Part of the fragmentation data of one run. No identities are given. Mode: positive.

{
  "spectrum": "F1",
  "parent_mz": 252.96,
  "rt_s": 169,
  "ms2": [[249.93,17],[238.92,14],[236.95,46],[235.95,13],[234.95,100],[216.94,54],[208.92,13],[208.32,13],[206.90,16],[205.02,13],[201.93,15],[200.93,20],[199.93,13],[198.92,25],[194.92,14],[191.94,15],[190.94,13],[183.94,18],[181.94,19],[181.92,13],[180.92,39],[174.98,16],[169.01,13],[168.92,14],[148.44,14],[143.68,15],[129.74,15],[124.03,18],[97.53,13],[97.01,13],[92.32,15],[85.60,15],[71.46,18],[69.88,14],[61.24,15],[55.69,16]]
}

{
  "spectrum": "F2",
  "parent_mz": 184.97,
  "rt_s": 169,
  "ms2": [[174.98,21],[156.96,20],[156.94,25],[154.99,19],[150.94,15],[143.44,6],[142.99,81],[140.95,18],[138.96,19],[134.94,58],[134.48,33],[133.98,59],[130.47,7],[128.57,21],[126.97,28],[125.96,27],[125.48,28],[124.97,26],[120.97,20],[120.95,16],[118.95,15],[117.47,25],[116.93,26],[115.99,21],[115.97,100],[113.97,17],[108.96,20],[106.96,27],[104.96,24],[98.11,9],[97.97,64],[51.27,17]]
}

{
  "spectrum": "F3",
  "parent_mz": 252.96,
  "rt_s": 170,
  "ms2": [[252.96,34],[235.94,19],[235.62,18],[234.95,100],[232.97,29],[217.93,16],[216.94,41],[216.43,22],[213.59,17],[211.59,17],[208.92,19],[203.91,21],[203.40,16],[202.43,22],[200.92,17],[198.93,71],[188.73,16],[184.96,16],[183.92,24],[183.90,22],[180.91,19],[174.67,20],[168.93,19],[157.23,19],[156.97,18],[156.47,18],[144.99,19],[143.02,20],[123.09,19],[121.42,16],[115.41,19],[96.73,16],[83.09,24],[68.46,16],[58.64,16],[58.19,16]]
}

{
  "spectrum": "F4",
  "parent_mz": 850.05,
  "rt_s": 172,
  "ms2": [[839.66,14],[809.99,15],[809.01,24],[807.99,100],[806.27,16],[777.68,22],[756.52,15],[694.00,20],[686.86,15],[675.99,36],[648.68,12],[635.93,18],[627.97,21],[617.60,19],[586.70,21],[583.97,20],[583.19,33],[563.96,19],[523.95,14],[500.98,20],[471.95,17],[462.00,21],[439.99,23],[389.00,24],[340.94,25],[299.92,21],[268.93,20],[258.96,18],[257.94,22],[237.95,14],[231.28,20],[167.97,34],[160.43,23],[131.19,13],[52.96,17],[50.56,18]]
}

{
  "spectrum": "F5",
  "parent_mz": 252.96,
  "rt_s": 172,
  "ms2": [[252.95,18],[237.95,19],[236.95,23],[235.96,18],[234.94,100],[234.86,18],[231.81,21],[216.94,95],[209.95,21],[208.92,42],[201.93,19],[199.92,27],[198.92,38],[194.96,21],[194.91,20],[187.93,20],[187.85,18],[187.70,25],[183.94,29],[183.90,19],[182.90,20],[180.92,18],[177.91,24],[168.92,17],[168.49,18],[166.96,25],[156.97,22],[151.35,23],[138.96,28],[127.94,20],[127.87,19],[78.22,24],[70.19,19],[55.08,20],[54.38,21],[47.27,23]]
}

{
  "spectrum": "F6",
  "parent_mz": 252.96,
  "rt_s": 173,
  "ms2": [[252.95,44],[236.96,28],[236.93,29],[235.96,25],[234.95,88],[233.92,26],[227.02,20],[218.94,23],[218.89,25],[217.94,39],[216.98,25],[216.94,100],[216.54,26],[210.98,20],[201.11,24],[200.93,34],[198.93,79],[194.90,21],[184.88,27],[183.91,43],[180.92,23],[178.09,30],[172.19,19],[166.24,23],[158.93,20],[156.97,23],[155.97,32],[139.06,20],[138.96,19],[134.95,42],[119.30,21],[117.93,28],[116.93,20],[96.45,21],[92.39,21],[83.24,25]]
}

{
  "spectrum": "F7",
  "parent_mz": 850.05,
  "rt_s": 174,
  "ms2": [[826.24,15],[810.02,18],[809.09,15],[809.03,30],[808.99,44],[808.24,39],[808.12,21],[808.00,100],[806.77,14],[790.97,23],[693.98,13],[676.10,25],[675.96,44],[665.73,24],[658.80,26],[563.94,28],[551.99,31],[547.80,17],[544.22,18],[543.97,24],[517.23,39],[472.93,28],[440.00,33],[431.93,30],[392.95,21],[367.99,30],[340.94,25],[319.93,31],[300.91,32],[261.68,30],[245.94,35],[236.96,37],[203.32,22],[183.95,28],[137.01,28],[103.27,31]]
}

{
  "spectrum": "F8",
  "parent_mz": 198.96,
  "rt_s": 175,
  "ms2": [[196.91,24],[194.99,29],[192.99,19],[188.98,23],[176.98,26],[175.97,32],[174.98,73],[158.97,39],[156.96,100],[152.95,24],[150.96,28],[146.96,32],[146.45,22],[141.96,28],[140.96,48],[140.69,35],[138.99,29],[138.95,93],[132.71,21],[132.53,21],[131.34,19],[129.97,29],[122.95,56],[120.96,32],[118.94,34],[116.98,21],[116.93,31],[115.98,26],[115.10,24],[100.74,39],[86.63,20],[78.42,32],[68.56,33],[64.24,26],[58.38,24],[45.65,22]]
}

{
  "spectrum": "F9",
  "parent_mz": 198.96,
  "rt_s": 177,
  "ms2": [[195.90,18],[192.98,13],[185.42,13],[176.98,39],[176.97,28],[176.05,21],[175.97,18],[174.98,100],[170.96,27],[166.95,26],[159.97,23],[158.97,35],[157.97,26],[156.96,44],[141.07,21],[140.96,23],[139.95,27],[138.96,55],[134.94,30],[128.84,29],[127.03,29],[123.38,25],[122.95,44],[120.95,63],[119.09,21],[115.65,19],[107.00,29],[99.93,24],[98.57,15],[98.45,14],[98.30,14],[93.00,12],[92.65,21],[67.21,38],[57.16,15],[46.01,24]]
}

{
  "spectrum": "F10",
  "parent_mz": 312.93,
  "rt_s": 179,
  "ms2": [[312.93,23],[311.11,21],[304.90,21],[296.92,18],[296.88,24],[295.92,30],[294.92,69],[286.94,18],[286.91,20],[278.91,36],[277.91,23],[276.91,100],[274.88,30],[260.92,36],[259.89,21],[258.90,52],[243.88,28],[240.89,19],[240.19,30],[238.89,22],[236.29,21],[234.90,30],[230.94,16],[223.39,26],[222.86,22],[220.12,31],[214.92,29],[205.02,24],[198.93,18],[192.93,26],[188.01,25],[157.99,19],[132.53,15],[131.16,20],[105.04,32],[45.66,16]]
}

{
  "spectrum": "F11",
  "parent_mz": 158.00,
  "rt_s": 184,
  "ms2": [[152.95,28],[148.94,29],[143.80,11],[143.58,9],[142.99,31],[139.21,6],[138.96,21],[135.94,20],[135.04,5],[134.97,28],[134.94,42],[134.48,28],[133.98,100],[125.78,24],[125.61,8],[125.48,33],[125.10,8],[124.98,33],[116.97,24],[116.93,24],[116.19,23],[115.97,24],[108.56,5],[97.96,28],[88.96,32],[76.51,10]]
}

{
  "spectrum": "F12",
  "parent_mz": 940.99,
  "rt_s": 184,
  "ms2": [[922.04,33],[903.02,62],[902.06,84],[901.99,58],[863.25,58],[789.97,44],[763.67,60],[700.88,73],[585.87,31],[451.50,93],[407.73,27],[331.82,75],[135.00,100]]
}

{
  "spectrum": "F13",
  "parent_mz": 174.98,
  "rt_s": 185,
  "ms2": [[174.97,100],[171.98,12],[164.47,30],[158.97,22],[156.96,71],[154.96,23],[152.96,28],[150.95,31],[146.97,22],[141.78,24],[140.96,54],[139.20,16],[139.18,21],[138.95,31],[136.96,32],[132.01,33],[130.07,32],[126.71,26],[125.97,34],[125.48,12],[124.97,39],[123.24,15],[123.19,14],[123.12,11],[122.95,29],[121.94,13],[120.96,53],[120.94,48],[106.96,37],[105.00,29],[104.21,16],[98.90,22],[90.51,31],[82.90,12],[58.60,35],[46.55,36]]
}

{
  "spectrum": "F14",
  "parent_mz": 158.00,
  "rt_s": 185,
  "ms2": [[154.94,11],[145.67,6],[142.99,26],[134.94,22],[134.23,6],[134.05,5],[133.98,100],[133.06,20],[131.97,30],[124.97,40],[116.96,10],[116.94,21],[116.47,42],[115.97,20],[112.00,16],[110.00,18],[107.00,15],[106.96,18],[97.97,16],[81.27,12],[47.48,26]]
}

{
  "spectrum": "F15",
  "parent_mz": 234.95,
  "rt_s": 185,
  "ms2": [[234.95,100],[233.02,56],[232.96,41],[218.93,45],[216.95,66],[216.92,37],[213.92,29],[205.93,48],[204.93,38],[200.94,39],[199.91,31],[198.92,71],[194.90,34],[184.97,30],[183.95,46],[182.92,30],[180.92,35],[178.89,44],[172.95,40],[165.91,31],[160.91,34],[150.92,51],[148.95,31],[147.96,40],[143.04,47],[138.98,40],[138.96,42],[136.95,45],[135.86,34],[133.95,34],[120.96,44],[116.28,39],[104.96,31],[82.33,32],[66.93,34],[65.30,29]]
}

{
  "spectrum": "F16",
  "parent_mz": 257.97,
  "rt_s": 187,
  "ms2": [[254.95,32],[252.97,19],[252.95,29],[236.95,51],[236.04,13],[235.94,38],[234.94,67],[219.94,16],[216.92,29],[214.92,17],[214.44,26],[210.93,26],[209.43,8],[202.38,5],[201.93,36],[201.47,6],[200.92,21],[198.92,100],[188.96,21],[184.92,16],[183.92,20],[182.98,8],[182.91,24],[182.04,27],[179.91,19],[174.99,34],[169.45,25],[169.03,17],[169.01,24],[162.97,21],[146.06,32],[142.95,36],[133.98,23],[107.46,27]]
}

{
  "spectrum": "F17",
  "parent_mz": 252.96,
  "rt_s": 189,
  "ms2": [[252.96,16],[250.93,14],[249.93,20],[236.94,34],[234.95,74],[234.47,16],[232.93,16],[230.93,16],[219.92,16],[219.46,17],[217.94,22],[216.94,100],[210.93,17],[209.92,23],[208.93,32],[207.89,15],[199.93,31],[199.91,18],[198.93,87],[198.77,16],[195.40,15],[182.97,19],[182.90,17],[180.91,18],[165.90,14],[154.95,15],[153.03,16],[141.62,22],[138.97,17],[119.09,19],[116.98,22],[111.80,21],[108.31,18],[97.00,18],[94.97,25],[67.82,21]]
}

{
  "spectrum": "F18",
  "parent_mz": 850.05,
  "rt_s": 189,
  "ms2": [[808.00,100],[765.95,23],[738.73,21],[696.05,21],[675.98,38],[657.70,25],[648.73,30],[646.71,34],[638.87,30],[635.97,26],[635.96,32],[604.70,21],[588.18,32],[584.01,54],[583.96,33],[566.75,36],[564.00,34],[552.01,21],[501.02,25],[490.45,35],[473.02,31],[452.93,22],[451.97,21],[348.96,31],[319.97,28],[303.23,31],[288.00,23],[258.97,22],[247.01,21],[245.95,34],[236.96,29],[227.01,29],[226.12,38],[210.92,21],[175.98,32],[139.03,22]]
}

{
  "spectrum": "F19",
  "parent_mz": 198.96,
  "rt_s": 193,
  "ms2": [[194.91,15],[191.94,10],[182.91,17],[179.99,35],[178.92,24],[176.98,28],[174.98,86],[168.96,20],[163.97,27],[162.91,22],[160.49,14],[158.98,41],[157.95,22],[156.96,100],[146.95,28],[144.96,16],[143.95,25],[140.95,35],[139.96,28],[139.91,12],[138.95,24],[135.95,29],[134.95,14],[125.07,26],[122.95,40],[120.95,52],[114.95,21],[111.99,25],[91.32,20],[89.53,25],[79.04,16],[75.94,11],[72.87,17],[69.25,27],[48.41,15],[45.94,26]]
}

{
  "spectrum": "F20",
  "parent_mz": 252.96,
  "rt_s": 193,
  "ms2": [[252.92,24],[239.92,24],[239.89,17],[237.94,18],[235.95,17],[234.95,68],[217.94,22],[217.92,17],[216.97,18],[216.94,56],[208.94,18],[208.89,22],[198.93,100],[193.52,16],[185.92,19],[183.91,19],[182.38,17],[170.92,16],[167.92,17],[165.90,19],[164.96,20],[158.92,24],[155.93,24],[150.92,35],[146.33,18],[128.95,23],[126.00,17],[123.82,21],[112.37,19],[106.03,17],[97.80,17],[91.25,22],[73.17,23],[56.20,26],[48.44,20],[46.23,20]]
}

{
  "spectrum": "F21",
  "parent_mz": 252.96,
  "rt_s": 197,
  "ms2": [[235.00,20],[234.95,100],[231.43,18],[221.94,17],[218.97,21],[218.94,15],[216.93,57],[209.92,16],[208.95,17],[208.93,16],[204.93,16],[203.70,16],[199.92,41],[198.98,23],[198.95,14],[198.93,67],[196.35,18],[183.91,14],[180.95,20],[180.92,29],[176.93,19],[174.99,17],[174.50,21],[165.90,18],[155.08,13],[154.96,20],[142.91,16],[140.94,13],[140.92,13],[137.91,18],[134.95,20],[117.78,13],[116.93,20],[107.08,19],[101.95,17],[84.84,13]]
}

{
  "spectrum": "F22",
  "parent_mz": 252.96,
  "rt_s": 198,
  "ms2": [[252.97,65],[237.93,21],[234.95,100],[230.94,23],[229.93,29],[218.94,21],[217.94,35],[216.94,83],[213.92,21],[213.04,19],[211.94,25],[208.92,21],[201.92,19],[199.93,22],[198.93,77],[196.99,23],[196.32,24],[195.26,24],[194.90,30],[185.92,26],[180.92,35],[174.98,20],[169.42,22],[168.92,21],[165.99,27],[160.91,20],[151.22,24],[145.86,21],[138.98,26],[138.96,19],[135.91,25],[97.01,22],[93.56,19],[75.29,20],[60.07,19],[54.93,22]]
}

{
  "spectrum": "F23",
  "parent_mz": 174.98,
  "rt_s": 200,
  "ms2": [[174.97,50],[173.47,22],[168.92,23],[166.96,15],[159.96,24],[158.97,40],[157.95,15],[157.28,6],[156.96,100],[150.96,18],[150.93,22],[142.92,19],[140.96,19],[139.95,17],[138.95,67],[135.14,5],[134.94,17],[134.76,6],[133.98,9],[124.98,25],[120.96,20],[120.37,24],[116.94,23],[115.94,16],[108.22,14],[107.98,21],[104.69,8],[103.71,8],[89.03,34],[58.19,12],[57.70,11]]
}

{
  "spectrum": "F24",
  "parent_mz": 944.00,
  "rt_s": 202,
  "ms2": [[944.16,19],[944.11,14],[944.07,56],[944.00,100],[930.13,14],[922.03,11],[902.01,15],[877.41,9],[872.71,32],[848.67,18],[832.60,12],[793.13,26],[750.70,34],[733.93,19],[729.45,23],[714.82,17],[714.08,37],[698.78,37],[684.67,23],[658.99,9],[613.54,25],[527.56,30],[498.49,27],[459.48,30],[346.61,25],[153.98,14],[149.02,19],[139.19,17]]
}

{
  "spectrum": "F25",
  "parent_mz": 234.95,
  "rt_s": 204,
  "ms2": [[234.95,100],[226.93,35],[218.94,41],[216.94,44],[216.89,29],[209.03,29],[203.93,39],[200.94,73],[199.96,30],[199.54,35],[198.92,53],[194.92,34],[191.94,42],[186.95,34],[186.91,31],[182.91,28],[180.93,31],[180.91,36],[168.92,52],[168.64,41],[166.99,34],[162.08,30],[161.96,41],[160.91,34],[158.58,32],[150.80,39],[150.35,31],[134.94,34],[132.91,28],[125.59,31],[123.97,32],[120.95,64],[120.08,29],[104.96,70],[80.65,28],[70.46,30]]
}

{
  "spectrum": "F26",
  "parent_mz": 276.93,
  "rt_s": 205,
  "ms2": [[276.92,26],[252.95,47],[251.58,26],[248.93,24],[240.89,23],[235.95,21],[234.95,100],[230.92,22],[219.92,23],[216.94,40],[212.93,31],[205.90,19],[200.93,24],[198.93,79],[198.90,35],[193.07,25],[191.91,25],[185.92,18],[181.94,28],[178.92,28],[176.89,30],[169.98,17],[169.13,34],[162.92,25],[159.10,26],[154.95,29],[152.95,51],[135.95,29],[134.95,33],[116.93,39],[110.50,20],[98.91,25],[96.94,28],[87.79,24],[55.68,21],[50.83,28]]
}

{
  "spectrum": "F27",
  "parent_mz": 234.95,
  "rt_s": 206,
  "ms2": [[234.95,100],[232.98,13],[231.43,32],[230.94,21],[228.91,21],[218.93,21],[217.16,9],[217.05,5],[216.94,25],[213.58,30],[209.96,20],[208.93,20],[203.89,26],[200.93,33],[199.93,27],[199.04,22],[198.93,18],[198.89,13],[198.87,7],[190.80,20],[186.93,29],[178.93,20],[168.93,33],[166.95,29],[160.92,52],[158.97,28],[156.98,26],[152.95,25],[150.08,31],[149.50,9],[139.79,30],[138.96,21],[133.04,26],[120.96,23],[71.47,20],[61.33,25]]
}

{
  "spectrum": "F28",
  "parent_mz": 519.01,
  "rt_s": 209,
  "ms2": [[517.21,54],[512.23,49],[454.94,53],[451.94,68],[446.33,48],[437.26,48],[431.95,55],[414.29,47],[412.16,47],[395.48,94],[358.99,64],[348.48,59],[339.95,61],[339.48,62],[339.18,47],[335.36,49],[321.46,48],[279.12,61],[259.78,47],[254.59,48],[249.00,59],[247.91,60],[240.10,58],[235.48,51],[229.92,49],[228.10,53],[227.92,50],[208.08,71],[177.99,53],[176.02,49],[172.97,53],[166.96,48],[130.10,49],[106.85,50],[95.01,100],[60.66,51]]
}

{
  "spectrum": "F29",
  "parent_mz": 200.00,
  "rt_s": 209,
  "ms2": [[194.91,28],[192.98,29],[184.97,29],[178.97,37],[178.92,38],[176.98,49],[176.54,25],[175.97,23],[174.98,36],[158.97,100],[156.96,99],[150.91,31],[148.95,28],[144.21,37],[140.96,25],[138.97,35],[138.97,25],[138.96,23],[138.95,23],[138.86,28],[137.96,23],[137.59,27],[135.95,40],[134.94,28],[131.97,28],[130.01,21],[128.66,22],[122.95,33],[120.95,27],[109.10,31],[105.95,27],[89.38,35],[78.37,28],[62.42,32],[61.47,29],[45.55,22]]
}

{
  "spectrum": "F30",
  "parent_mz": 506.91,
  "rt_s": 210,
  "ms2": [[495.29,21],[485.25,28],[421.08,22],[411.86,26],[408.92,22],[382.17,27],[376.40,20],[373.82,24],[354.21,22],[346.25,23],[340.18,25],[339.16,20],[337.64,22],[331.86,21],[330.46,22],[310.14,22],[302.25,24],[272.13,24],[269.12,22],[254.11,24],[229.48,20],[226.12,20],[213.09,27],[199.25,21],[188.10,21],[172.12,25],[171.07,100],[168.98,22],[167.09,21],[156.07,30],[154.10,23],[143.12,25],[143.09,32],[131.08,23],[127.09,22],[127.04,22]]
}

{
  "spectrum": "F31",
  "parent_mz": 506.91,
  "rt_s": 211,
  "ms2": [[485.27,23],[467.26,20],[461.82,20],[457.24,20],[456.22,20],[400.19,24],[382.17,20],[372.21,22],[372.19,30],[356.14,19],[343.16,23],[337.15,20],[325.16,21],[318.11,35],[309.13,26],[305.65,19],[280.90,21],[272.13,26],[254.11,35],[246.11,21],[239.11,20],[229.13,21],[226.13,26],[213.10,53],[202.12,19],[171.11,22],[171.08,100],[169.10,32],[159.08,20],[156.07,49],[145.10,26],[143.12,93],[143.08,35],[111.07,27],[110.07,31],[105.32,19]]
}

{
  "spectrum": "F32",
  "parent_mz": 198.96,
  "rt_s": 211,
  "ms2": [[197.07,26],[194.99,26],[180.00,28],[176.98,31],[175.97,31],[174.98,21],[169.93,19],[168.93,31],[158.97,31],[158.17,32],[157.96,24],[157.18,23],[157.00,23],[156.96,52],[155.40,28],[153.98,23],[150.47,24],[140.95,48],[138.95,73],[134.95,28],[122.95,52],[122.82,18],[122.79,28],[120.95,100],[117.93,26],[117.26,23],[112.10,36],[102.93,33],[99.98,34],[88.97,24],[75.28,21],[73.18,25],[72.48,33],[67.69,29],[61.29,35],[50.87,27]]
}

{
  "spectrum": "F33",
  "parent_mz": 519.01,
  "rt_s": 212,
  "ms2": [[490.24,62],[481.99,60],[454.30,60],[453.95,84],[451.87,64],[436.67,64],[433.95,100],[405.23,60],[404.48,84],[398.77,64],[382.20,75],[376.48,69],[348.49,99],[341.90,74],[339.94,66],[339.48,60],[333.63,73],[326.11,69],[321.04,60],[320.48,60],[315.98,62],[278.86,63],[265.46,73],[265.21,86],[240.09,62],[214.13,79],[198.11,71],[169.05,60],[158.09,66],[157.06,64],[150.97,64],[125.07,67],[120.08,73],[111.98,69],[107.98,70],[89.57,77]]
}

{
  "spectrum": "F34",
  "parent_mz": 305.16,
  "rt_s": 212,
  "ms2": [[305.20,34],[305.16,82],[303.19,38],[287.15,52],[263.90,100],[258.85,8],[257.89,36],[249.67,15],[249.05,13],[245.88,65],[242.92,51],[241.93,34],[237.87,19],[234.95,45],[227.88,89],[221.02,38],[216.54,42],[211.11,34],[209.87,34],[176.91,30],[162.93,54],[152.97,38],[146.01,25],[143.08,44],[133.98,58],[117.93,38],[113.83,5],[96.66,33],[94.99,44],[52.81,25]]
}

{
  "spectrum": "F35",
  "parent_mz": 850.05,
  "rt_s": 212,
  "ms2": [[829.75,14],[815.31,18],[808.93,20],[807.99,100],[776.33,14],[755.05,14],[731.81,15],[721.97,14],[697.02,22],[696.01,14],[695.35,26],[694.04,14],[692.83,19],[676.07,14],[675.98,24],[675.97,15],[662.63,16],[656.19,17],[655.97,15],[636.12,14],[635.21,26],[583.96,20],[573.16,17],[548.74,17],[543.99,14],[482.24,16],[471.96,19],[454.93,17],[447.22,20],[445.30,23],[409.00,14],[359.94,17],[342.05,15],[254.96,14],[193.99,17],[104.64,16]]
}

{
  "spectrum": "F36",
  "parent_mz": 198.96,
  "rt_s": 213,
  "ms2": [[194.97,21],[177.01,24],[176.98,55],[175.97,28],[174.98,100],[170.95,23],[162.92,21],[160.92,23],[158.97,74],[156.99,22],[156.96,95],[156.88,21],[155.95,28],[155.05,25],[150.96,24],[140.96,73],[138.96,67],[136.96,23],[133.99,28],[125.94,26],[122.96,27],[122.95,25],[122.89,26],[120.95,56],[116.94,46],[109.17,31],[107.06,30],[104.71,30],[100.95,22],[98.97,23],[90.19,30],[85.47,21],[82.19,20],[69.42,21],[54.00,24],[52.82,33]]
}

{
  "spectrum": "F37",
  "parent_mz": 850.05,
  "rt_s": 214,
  "ms2": [[848.40,14],[836.04,20],[817.86,18],[816.91,18],[809.98,14],[808.99,15],[808.00,100],[801.35,15],[789.97,17],[748.31,13],[707.19,14],[697.98,15],[695.99,17],[695.73,17],[676.97,13],[675.98,37],[646.67,12],[642.69,16],[631.90,20],[587.95,12],[563.97,13],[543.95,12],[477.18,15],[461.00,19],[436.22,15],[426.84,11],[368.97,20],[355.00,16],[352.17,15],[325.15,13],[306.77,28],[299.93,13],[244.14,17],[221.96,21],[210.01,13],[155.98,16]]
}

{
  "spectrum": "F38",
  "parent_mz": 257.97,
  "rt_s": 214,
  "ms2": [[253.94,35],[252.98,41],[252.95,40],[250.86,28],[245.12,22],[236.95,42],[235.31,17],[235.15,13],[234.94,72],[232.35,33],[230.94,38],[219.94,5],[218.93,34],[216.93,100],[212.92,37],[206.09,20],[206.04,44],[204.65,10],[201.07,16],[200.92,31],[199.92,79],[198.92,47],[180.93,24],[174.38,27],[159.95,45],[158.94,54],[133.98,26],[122.94,29],[112.94,52],[101.96,36],[91.75,49]]
}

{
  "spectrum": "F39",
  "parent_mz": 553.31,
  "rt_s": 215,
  "ms2": [[496.77,26],[482.24,35],[452.93,26],[440.24,26],[412.22,29],[411.73,35],[408.20,31],[392.06,27],[368.20,30],[367.12,29],[359.88,29],[335.15,28],[321.94,34],[312.46,28],[312.17,30],[308.63,26],[268.65,30],[261.03,26],[260.11,25],[255.14,43],[239.14,26],[227.11,40],[205.06,29],[182.10,26],[176.12,26],[171.07,100],[158.09,28],[143.08,40],[127.09,27],[125.52,26],[117.06,25],[105.07,26],[104.78,26],[103.43,25],[68.04,30],[50.20,28]]
}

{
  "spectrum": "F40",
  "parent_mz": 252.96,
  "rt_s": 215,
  "ms2": [[252.96,32],[249.44,18],[239.11,17],[237.03,18],[235.94,18],[234.95,80],[230.92,15],[218.93,22],[218.89,20],[217.95,23],[217.93,23],[216.94,20],[208.92,15],[204.41,19],[200.93,17],[199.94,18],[199.42,21],[198.93,100],[195.57,25],[194.93,24],[194.90,16],[186.72,18],[186.70,22],[185.93,28],[182.91,15],[180.92,18],[174.99,17],[168.93,23],[168.42,22],[162.45,17],[138.98,23],[122.33,15],[85.14,16],[83.61,19],[75.44,15],[56.33,22]]
}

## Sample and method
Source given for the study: Actinomyces
MS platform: maXis
Dataset: ICBG Stuffs Upload
